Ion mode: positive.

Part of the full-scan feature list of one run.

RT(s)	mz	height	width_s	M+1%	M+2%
609	153.978	2.0e1	5	-	-
609	113.963	4.0e1	2	-	-
609	155.009	9.7e0	5	-	-
610	100.511	3.3e1	9	-	-
610	172.977	2.5e1	5	-	-
611	110.019	6.6e1	12	-	-
611	111.524	3.3e1	4	-	-
611	109.020	5.1e0	6	-	-
612	172.019	8.7e0	5	-	-
613	159.967	2.6e1	7	-	-
613	111.518	4.0e1	4	-	-
613	149.944	9.9e0	6	-	-
613	188.976	6.1e0	5	-	-
614	110.520	1.2e1	5	-	-
615	113.967	4.5e1	11	-	-
616	112.512	1.4e1	6	-	-
616	199.976	1.0e1	6	-	-
617	410.794	5.1e0	5	-	-
617	236.941	1.6e1	7	-	-
618	113.017	2.1e1	7	-	-
618	110.516	1.5e1	3	-	-
619	126.981	6.1e0	3	-	-
619	125.964	3.0e0	5	-	-
620	303.899	1.6e1	6	-	-
620	102.091	1.2e1	3	-	-
620	182.984	3.6e1	5	-	-
620	156.960	1.3e1	3	-	-
620	109.025	6.1e0	7	-	-
621	497.268	3.0e0	6	-	-
622	140.992	1.8e1	11	-	-
622	100.509	3.2e1	11	-	-
622	113.031	1.4e1	3	-	-
623	241.877	3.1e1	2	-	-
623	112.960	1.3e1	4	-	-
624	101.041	1.4e1	4	-	-
624	147.964	8.4e0	6	-	-
624	391.775	4.1e0	4	-	-
624	114.012	8.7e0	3	-	-
625	156.964	2.4e1	5	-	-
625	167.006	5.1e0	4	-	-
625	141.960	6.5e1	14	-	-
626	111.980	1.7e1	11	-	-
626	101.068	1.7e1	2	-	-
626	149.942	1.2e1	5	-	-
627	518.309	1.1e1	4	-	-
628	130.969	6.7e1	5	-	-
628	139.043	6.5e0	3	-	-
628	188.980	8.0e0	3	-	-
629	174.984	3.0e0	4	-	-
629	166.971	3.0e0	4	-	-
629	100.507	3.8e1	5	-	-
629	303.889	1.4e1	5	-	-
629	110.529	8.5e0	3	-	-
630	114.007	5.9e0	4	-	-
630	241.878	3.7e1	4	-	-
631	130.965	6.3e1	4	-	-
632	110.018	8.1e1	15	-	-
632	100.510	3.9e1	13	-	-
633	111.521	3.6e1	6	-	-
633	184.985	6.7e1	8	-	-
634	119.048	5.1e0	4	-	-
634	128.957	3.2e1	11	-	-
634	113.018	2.3e1	4	-	-
635	109.523	5.1e0	3	-	-
636	159.975	1.1e1	5	-	-
637	124.962	7.1e0	3	-	-
637	140.992	2.3e1	4	-	-
638	200.004	1.7e1	2	-	-
638	114.972	5.6e0	4	-	-
638	130.011	1.2e1	6	-	-
638	102.029	1.2e1	4	-	-
638	169.971	1.1e1	6	-	-
638	110.517	9.1e0	7	-	-
638	129.041	9.1e0	5	-	-
639	154.986	2.3e1	4	-	-
639	102.087	4.1e0	4	-	-
639	143.054	4.1e0	5	-	-
640	109.024	3.0e0	5	-	-
640	110.952	3.0e0	3	-	-
640	141.962	6.9e1	10	-	-
640	113.014	2.9e1	4	-	-
641	117.956	8.1e0	2	-	-
641	142.959	5.8e0	3	-	-
641	184.987	7.5e1	7	-	-
641	242.879	5.1e0	5	-	-
642	158.004	2.5e1	4	-	-
642	101.038	6.1e0	3	-	-
643	102.098	1.3e1	4	-	-
645	130.970	6.1e1	27	-	-
646	111.521	4.5e1	10	-	-
646	158.007	2.0e1	5	-	-
646	145.000	6.1e0	4	-	-
647	145.956	1.6e1	7	-	-
647	304.901	7.1e0	4	-	-
647	236.971	7.0e0	4	-	-
647	182.980	4.2e1	5	-	-
647	128.951	3.0e1	9	-	-
648	158.001	2.3e1	7	-	-
649	119.051	7.1e0	3	-	-
649	113.970	3.3e1	5	-	-
650	282.913	1.6e1	5	-	-
650	110.521	1.4e1	6	-	-
650	202.973	5.1e0	2	-	-
651	171.985	9.7e0	6	-	-
651	275.880	6.4e0	6	-	-
651	184.989	6.7e1	5	-	-
652	111.664	3.0e0	5	-	-
654	110.021	7.3e1	3	-	-
654	101.039	9.3e0	6	-	-
655	111.522	4.4e1	11	-	-
655	113.968	3.7e1	4	-	-
655	204.976	5.1e0	5	-	-
657	110.940	4.4e0	4	-	-
657	100.013	1.4e1	7	-	-
658	115.961	1.0e1	10	-	-
658	102.044	9.1e0	4	-	-
659	184.987	5.6e1	3	-	-
659	113.012	3.1e1	5	-	-
659	109.017	5.1e0	9	-	-
660	153.985	1.4e1	5	-	-
661	100.509	3.9e1	20	-	-
661	101.505	7.1e0	3	-	-
661	102.023	7.0e0	7	-	-
662	111.977	1.1e1	5	-	-
662	149.975	8.1e0	5	-	-
664	142.993	1.4e1	4	-	-
664	354.906	7.1e0	5	-	-
665	110.019	6.6e1	17	-	-
665	145.953	2.0e1	4	-	-
665	102.039	9.6e0	3	-	-
666	110.510	7.1e0	4	-	-
666	113.520	3.0e0	5	-	-
666	111.514	2.5e1	5	-	-
666	112.963	1.1e1	3	-	-
667	141.962	7.3e1	14	-	-
667	147.974	1.3e1	5	-	-
667	391.292	6.1e0	3	-	-
668	154.957	7.7e0	4	-	-
668	102.015	1.3e1	8	-	-
668	144.984	1.0e1	3	-	-
668	112.120	5.1e0	4	-	-
669	159.973	1.9e1	6	-	-
669	147.053	5.1e0	3	-	-
670	140.995	2.4e1	6	-	-
670	185.104	4.1e0	5	-	-
671	236.925	8.1e0	3	-	-
671	109.528	6.1e0	5	-	-
672	130.963	4.7e1	6	-	-
672	171.997	1.8e1	3	-	-
672	153.986	2.0e1	4	-	-
672	145.973	1.2e1	4	-	-
673	165.983	1.5e1	6	-	-
673	143.960	3.6e1	6	-	-
673	112.521	1.8e1	2	-	-
673	284.908	1.2e1	5	-	-
673	148.964	5.6e0	3	-	-
673	103.509	3.0e0	4	-	-
674	139.013	1.3e1	6	-	-
674	115.970	1.2e1	13	-	-
674	175.029	3.0e0	5	-	-
675	101.043	1.0e1	4	-	-
675	256.934	7.1e0	5	-	-
675	100.509	3.5e1	9	-	-
675	169.994	1.0e1	3	-	-
675	101.015	6.9e0	6	-	-
676	256.887	4.1e0	4	-	-
678	110.018	7.1e1	12	-	-
678	111.520	4.1e1	3	-	-
678	113.965	4.1e1	3	-	-
678	101.004	4.1e0	3	-	-
679	165.981	1.4e1	4	-	-
679	102.032	1.2e1	3	-	-
679	101.076	2.0e1	6	-	-
680	153.987	1.4e1	3	-	-
680	221.048	4.1e0	6	-	-
681	520.338	8.1e1	4	-	-
681	101.038	5.5e0	6	-	-
681	141.961	7.6e1	6	-	-
681	112.967	9.3e0	11	-	-
681	109.511	6.1e0	6	-	-
682	184.988	8.4e1	3	-	-
682	522.330	1.0e1	3	-	-
682	143.966	3.7e1	6	-	-
683	130.972	6.0e1	8	-	-
683	186.969	8.4e1	5	-	-
684	113.017	3.1e1	6	-	-
684	165.986	1.3e1	6	-	-
684	100.018	8.1e0	5	-	-
684	114.975	7.7e0	7	-	-
685	101.067	1.6e1	5	-	-
685	111.515	2.5e1	5	-	-
685	101.008	6.1e0	5	-	-
686	100.010	9.8e0	7	-	-
686	110.516	1.5e1	4	-	-
687	143.961	3.8e1	4	-	-
687	156.969	1.6e1	4	-	-
688	176.968	8.1e0	3	-	-
688	140.996	2.5e1	3	-	-
689	184.986	8.9e1	9	-	-
689	141.962	7.4e1	3	-	-
